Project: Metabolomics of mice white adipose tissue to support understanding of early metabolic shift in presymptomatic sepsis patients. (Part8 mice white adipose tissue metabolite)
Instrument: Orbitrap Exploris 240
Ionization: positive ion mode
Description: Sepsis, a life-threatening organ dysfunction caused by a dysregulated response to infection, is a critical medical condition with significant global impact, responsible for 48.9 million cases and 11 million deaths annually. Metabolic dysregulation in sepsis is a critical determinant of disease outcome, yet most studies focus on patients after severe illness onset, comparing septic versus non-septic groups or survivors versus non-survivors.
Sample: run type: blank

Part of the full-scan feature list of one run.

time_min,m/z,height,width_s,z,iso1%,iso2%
6.84,210.110,7.6e5,3,-,-,-
6.88,172.133,2.7e6,5,1,11,-
6.88,194.115,2.3e6,4,1,8,-
6.88,155.107,1.3e6,4,1,11,-
6.88,226.141,9.7e5,4,1,11,-
6.88,652.412,7.9e5,3,1,32,-
6.88,173.117,7.5e5,4,1,10,-
6.91,159.065,6.3e6,4,1,8,-
6.91,236.113,4.8e6,3,1,10,-
6.91,267.131,2.2e6,3,1,11,-
6.91,200.128,1.8e6,3,1,10,-
6.91,245.150,6.3e5,3,-,-,-
6.92,217.107,1.2e7,3,1,11,-
6.92,173.081,1.3e6,3,-,-,-
6.92,234.134,8.0e5,3,-,-,-
6.92,696.437,5.4e5,3,-,-,-
6.92,357.236,5.3e5,3,-,-,-
6.94,69.045,6.9e5,195,-,-,-
6.95,276.181,1.2e6,3,1,13,-
6.95,379.249,6.8e5,3,2,46,-
6.95,498.804,5.4e5,5,2,60,-
6.95,227.175,5.3e5,3,-,-,-
6.99,219.063,1.0e6,3,-,-,-
6.99,401.262,9.0e5,3,2,38,-
7.00,320.207,1.4e6,3,1,15,-
7.02,423.275,9.2e5,3,2,39,-
7.04,445.288,1.0e6,3,2,49,-
7.06,203.121,6.3e5,4,1,12,-
7.06,364.233,6.1e5,3,-,-,-
7.07,467.301,1.0e6,3,2,46,-
7.07,325.222,6.2e5,5,1,16,-
7.09,489.314,9.1e5,3,2,55,-
7.11,88.022,7.0e5,3,-,-,-
7.12,241.204,4.0e6,3,2,31,-
7.12,511.328,9.7e5,3,2,55,-
7.13,533.341,1.0e6,3,2,52,-
7.13,280.238,5.9e5,3,-,-,-
7.14,159.065,2.8e6,4,1,8,-
7.14,219.138,1.2e6,3,-,-,-
7.14,229.143,5.1e5,3,-,-,-
